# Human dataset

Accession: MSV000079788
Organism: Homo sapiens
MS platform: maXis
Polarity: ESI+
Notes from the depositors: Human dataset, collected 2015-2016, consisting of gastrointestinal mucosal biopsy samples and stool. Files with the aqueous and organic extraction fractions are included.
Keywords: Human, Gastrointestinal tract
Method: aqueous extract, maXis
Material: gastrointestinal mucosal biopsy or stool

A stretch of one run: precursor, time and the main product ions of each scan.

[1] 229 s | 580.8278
<mz_values>110.071 120.079 129.102 147.114 169.097 173.129 223.154 251.151 262.137 298.139</mz_values>
<intensity_values>91 62 100 44 73 51 65 40 61 42</intensity_values>

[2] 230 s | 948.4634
<mz_values>227.066 245.076 258.108 288.117 301.150 316.113 317.116 387.149 388.153 486.220</mz_values>
<intensity_values>40 25 10 34 22 100 17 75 13 14</intensity_values>

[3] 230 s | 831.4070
<mz_values>131.117 187.070 217.081 227.066 242.150 245.077 288.116 316.115 387.149 581.298</mz_values>
<intensity_values>22 28 28 100 74 35 38 90 83 22</intensity_values>

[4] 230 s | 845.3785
<mz_values>110.070 156.076 217.082 230.078 269.159 343.124 356.191 490.193 559.212 845.377</mz_values>
<intensity_values>25 100 20 20 24 26 26 23 23 89</intensity_values>

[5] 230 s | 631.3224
<mz_values>110.072 129.102 136.075 147.112 148.059 159.090 197.124 237.132 284.126 363.185</mz_values>
<intensity_values>75 69 64 49 58 100 35 43 35 37</intensity_values>

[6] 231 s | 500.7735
<mz_values>110.072 120.079 129.101 175.118 183.113 201.085 201.121 237.131 244.093 345.226</mz_values>
<intensity_values>50 27 39 33 47 35 100 31 32 44</intensity_values>

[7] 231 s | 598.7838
<mz_values>110.069 120.078 129.098 136.072 159.072 171.107 187.068 209.095 258.103 441.196</mz_values>
<intensity_values>100 55 76 67 84 62 84 61 93 49</intensity_values>

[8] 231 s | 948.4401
<mz_values>217.073 227.059 245.070 288.113 301.145 316.106 317.108 387.140 387.198 388.137</mz_values>
<intensity_values>13 48 32 27 14 100 30 70 16 13</intensity_values>

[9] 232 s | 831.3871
<mz_values>129.099 131.113 183.145 185.087 201.083 213.080 227.061 227.097 301.209 316.106</mz_values>
<intensity_values>100 39 39 27 54 43 32 28 26 52</intensity_values>

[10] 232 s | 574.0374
<mz_values>110.068 120.078 129.100 136.073 157.129 171.110 200.138 201.080 258.137 267.102</mz_values>
<intensity_values>57 55 100 55 59 58 44 37 37 60</intensity_values>

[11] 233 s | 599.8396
<mz_values>110.069 120.079 143.114 171.108 175.115 185.088 209.098 441.260 441.760 599.842</mz_values>
<intensity_values>27 100 52 33 37 27 28 39 27 82</intensity_values>

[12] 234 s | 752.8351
<mz_values>183.106 187.102 201.118 202.122 211.103 213.083 229.113 274.094 326.128 344.135</mz_values>
<intensity_values>58 70 100 29 37 27 39 32 55 52</intensity_values>

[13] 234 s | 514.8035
<mz_values>110.071 116.068 120.078 129.102 157.097 159.073 159.090 185.089 215.137 229.118</mz_values>
<intensity_values>27 19 24 100 20 22 19 30 29 20</intensity_values>

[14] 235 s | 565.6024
<mz_values>120.079 129.102 201.086 213.086 226.118 240.133 244.128 262.138 344.127 409.208</mz_values>
<intensity_values>18 100 18 32 22 33 17 18 19 23</intensity_values>

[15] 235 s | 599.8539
<mz_values>120.081 129.103 143.118 157.098 171.113 185.092 441.270 441.772 514.805 599.856</mz_values>
<intensity_values>100 27 84 26 39 48 60 28 29 80</intensity_values>

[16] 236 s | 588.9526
<mz_values>102.055 120.080 129.101 185.091 207.113 213.086 226.117 244.128 346.242 530.191</mz_values>
<intensity_values>20 30 100 17 21 24 48 36 23 17</intensity_values>

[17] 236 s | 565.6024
<mz_values>120.080 129.102 130.087 136.074 147.115 213.086 226.117 240.134 262.139 409.206</mz_values>
<intensity_values>27 100 22 23 17 24 36 27 24 24</intensity_values>

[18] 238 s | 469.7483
<mz_values>110.071 120.081 129.101 141.102 169.095 181.108 209.103 223.155 280.140 308.171</mz_values>
<intensity_values>91 93 27 28 28 28 35 19 100 20</intensity_values>

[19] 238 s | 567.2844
<mz_values>110.071 120.080 129.102 136.074 148.060 197.127 215.100 215.136 244.128 251.105</mz_values>
<intensity_values>42 38 87 100 33 66 52 35 32 60</intensity_values>

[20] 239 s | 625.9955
<mz_values>129.101 477.990 478.987 540.003 541.006 542.009 559.016 622.027 623.030 624.032</mz_values>
<intensity_values>9 6 5 8 11 5 5 21 100 36</intensity_values>

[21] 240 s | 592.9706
<mz_values>102.057 120.081 129.102 148.060 201.120 213.086 215.134 226.155 284.123 327.163</mz_values>
<intensity_values>25 100 65 33 33 31 29 48 31 30</intensity_values>

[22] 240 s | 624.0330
<mz_values>393.970 475.994 477.988 540.004 558.016 622.029</mz_values>
<intensity_values>4 3 5 11 4 100</intensity_values>

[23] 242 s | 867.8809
<mz_values>102.055 129.101 203.064 231.061 233.066 360.102 361.103 432.243 459.169 574.198</mz_values>
<intensity_values>14 25 21 60 14 100 25 19 14 17</intensity_values>

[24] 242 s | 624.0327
<mz_values>331.952 393.970 413.977 455.985 475.993 477.989 540.005 558.015 622.029 624.031</mz_values>
<intensity_values>2 3 2 2 3 5 13 4 100 2</intensity_values>

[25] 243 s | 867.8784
<mz_values>129.102 212.099 228.142 231.058 317.218 360.104 431.178 459.174 561.290 574.191</mz_values>
<intensity_values>32 19 16 54 27 100 17 22 23 28</intensity_values>

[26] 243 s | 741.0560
<mz_values>110.070 120.079 129.102 136.075 143.080 159.115 185.093 187.106 256.129 327.166</mz_values>
<intensity_values>40 59 39 100 17 19 29 17 32 23</intensity_values>

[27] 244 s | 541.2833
<mz_values>110.072 129.101 141.064 187.069 187.142 216.095 255.144 258.108 287.136 326.181</mz_values>
<intensity_values>61 87 50 100 44 84 75 69 46 58</intensity_values>

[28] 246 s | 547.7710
<mz_values>120.082 129.102 173.055 186.122 187.104 199.177 201.123 216.097 288.083 462.267</mz_values>
<intensity_values>35 100 70 54 32 30 58 37 58 37</intensity_values>

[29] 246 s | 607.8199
<mz_values>110.071 120.079 129.101 147.112 187.107 201.122 215.102 217.084 245.076 345.221</mz_values>
<intensity_values>55 58 83 41 40 43 100 49 41 42</intensity_values>

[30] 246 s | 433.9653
<mz_values>110.071 119.047 120.081 129.102 136.075 147.112 166.059 167.120 183.148 235.116</mz_values>
<intensity_values>91 38 46 28 100 39 21 24 30 26</intensity_values>

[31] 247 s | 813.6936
<mz_values>175.120 203.063 268.089 286.103 304.115 343.205 357.142 375.150 630.282 701.319</mz_values>
<intensity_values>54 43 100 90 51 73 44 43 40 43</intensity_values>

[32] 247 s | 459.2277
<mz_values>110.071 120.080 136.075 166.060 192.101 207.122 235.118 237.123 257.138 283.143</mz_values>
<intensity_values>100 40 99 21 17 18 44 49 19 16</intensity_values>

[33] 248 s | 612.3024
<mz_values>110.071 120.081 136.075 166.060 192.101 207.123 235.118 237.123 238.125 265.118</mz_values>
<intensity_values>26 17 16 10 9 11 30 100 16 26</intensity_values>

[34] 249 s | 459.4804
<mz_values>110.072 120.081 130.086 136.076 147.112 166.061 207.123 235.118 237.123 257.139</mz_values>
<intensity_values>100 46 14 92 11 16 13 39 35 13</intensity_values>

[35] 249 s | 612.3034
<mz_values>110.071 120.080 136.075 166.061 207.122 235.118 237.123 238.127 246.180 265.118</mz_values>
<intensity_values>30 18 21 12 9 29 100 12 9 27</intensity_values>

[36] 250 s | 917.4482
<mz_values>110.069 207.121 235.120 237.124 265.119 663.321 711.860 712.362 785.902 917.451</mz_values>
<intensity_values>39 42 91 100 91 43 88 39 46 99</intensity_values>

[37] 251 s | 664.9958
<mz_values>120.080 129.100 167.082 186.120 201.123 226.153 242.146 540.003 622.028 623.033</mz_values>
<intensity_values>20 21 9 15 13 10 10 10 100 14</intensity_values>

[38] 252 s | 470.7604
<mz_values>120.081 129.102 147.113 171.112 181.096 207.113 233.164 248.160 349.207 446.258</mz_values>
<intensity_values>100 10 9 8 13 9 21 19 10 22</intensity_values>

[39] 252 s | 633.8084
<mz_values>120.081 129.101 159.090 175.118 261.121 263.101 376.150 389.215 517.308 633.810</mz_values>
<intensity_values>100 18 29 35 13 33 16 11 19 26</intensity_values>

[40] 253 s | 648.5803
<mz_values>110.071 157.133 159.091 185.092 185.128 188.070 213.086 284.123 387.180 494.218</mz_values>
<intensity_values>34 100 38 28 94 41 61 28 26 30</intensity_values>

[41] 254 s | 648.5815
<mz_values>110.072 120.080 129.102 157.133 159.091 185.092 185.127 188.070 213.087 284.124</mz_values>
<intensity_values>28 26 24 78 35 29 100 42 33 20</intensity_values>

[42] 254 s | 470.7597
<mz_values>120.081 121.085 129.101 143.117 147.114 181.097 233.164 248.158 314.688 446.259</mz_values>
<intensity_values>100 14 23 18 22 15 26 17 13 31</intensity_values>

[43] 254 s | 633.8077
<mz_values>110.071 120.080 129.103 157.059 159.071 159.094 183.147 201.123 226.118 258.104</mz_values>
<intensity_values>76 100 61 34 34 35 32 54 41 35</intensity_values>

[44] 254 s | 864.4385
<mz_values>173.128 183.150 185.130 201.122 211.144 344.143 413.160 415.188 486.212 701.230</mz_values>
<intensity_values>38 100 40 96 38 60 33 42 39 39</intensity_values>

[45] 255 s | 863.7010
<mz_values>129.102 173.127 183.148 201.123 211.143 243.107 272.159 325.183 355.195 373.208</mz_values>
<intensity_values>19 100 26 59 23 21 51 22 19 24</intensity_values>

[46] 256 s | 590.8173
<mz_values>129.101 136.076 143.119 212.105 213.088 215.136 249.126 255.146 285.159 286.139</mz_values>
<intensity_values>100 42 49 40 35 35 37 43 36 33</intensity_values>

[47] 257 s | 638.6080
<mz_values>120.082 129.102 169.135 185.054 185.127 199.105 201.122 213.158 231.058 344.140</mz_values>
<intensity_values>62 100 58 58 65 58 88 90 61 84</intensity_values>

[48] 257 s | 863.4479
<mz_values>129.101 173.127 183.149 185.128 201.123 272.160 300.158 453.243 472.169 552.307</mz_values>
<intensity_values>42 100 61 43 90 35 34 34 36 34</intensity_values>

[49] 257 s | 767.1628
<mz_values>129.102 159.092 169.096 173.090 173.128 183.147 199.106 201.122 240.086 272.164</mz_values>
<intensity_values>89 36 39 45 100 34 41 77 35 58</intensity_values>

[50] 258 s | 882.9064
<mz_values>120.081 129.099 189.084 199.069 244.164 249.111 320.122 328.137 518.190 536.201</mz_values>
<intensity_values>100 81 43 43 43 40 41 43 43 40</intensity_values>

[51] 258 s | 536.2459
<mz_values>110.071 120.080 129.101 136.074 143.117 155.081 159.092 173.127 175.118 187.107</mz_values>
<intensity_values>100 81 90 50 32 40 40 36 31 40</intensity_values>

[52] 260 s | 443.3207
<mz_values>110.070 120.080 129.102 170.058 185.165 199.180 200.182 217.154 227.174 228.177</mz_values>
<intensity_values>15 18 22 18 30 100 16 41 62 12</intensity_values>

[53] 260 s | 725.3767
<mz_values>129.102 141.101 175.119 183.149 195.112 200.139 211.144 228.136 325.185 579.297</mz_values>
<intensity_values>46 31 43 36 54 100 57 36 62 67</intensity_values>

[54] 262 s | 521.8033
<mz_values>110.071 120.080 129.102 143.117 157.097 171.111 173.128 185.092 197.102 428.264</mz_values>
<intensity_values>36 100 48 43 35 23 28 32 23 23</intensity_values>

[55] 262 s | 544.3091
<mz_values>110.070 120.081 129.102 136.075 187.108 217.135 226.153 229.152 245.135 300.191</mz_values>
<intensity_values>22 58 24 30 21 39 27 100 23 28</intensity_values>

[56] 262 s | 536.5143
<mz_values>110.071 120.080 129.103 159.111 173.130 201.121 209.104 212.104 228.131 374.176</mz_values>
<intensity_values>89 61 100 27 35 54 38 36 27 26</intensity_values>

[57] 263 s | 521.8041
<mz_values>120.081 129.102 143.117 156.076 171.114 173.127 185.091 201.120 213.163 428.259</mz_values>
<intensity_values>100 57 77 29 34 43 45 38 24 30</intensity_values>

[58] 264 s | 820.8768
<mz_values>136.072 147.112 173.132 213.084 215.136 227.104 243.135 262.146 302.133 415.217</mz_values>
<intensity_values>42 55 41 44 56 39 55 42 100 43</intensity_values>

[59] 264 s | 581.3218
<mz_values>110.071 129.102 136.075 159.091 175.119 183.150 185.164 200.139 213.158 235.143</mz_values>
<intensity_values>22 51 47 29 28 22 91 21 100 25</intensity_values>

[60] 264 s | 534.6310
<mz_values>110.071 120.079 129.102 136.074 173.130 201.122 215.105 226.153 227.098 270.186</mz_values>
<intensity_values>57 57 100 41 27 28 28 33 34 31</intensity_values>
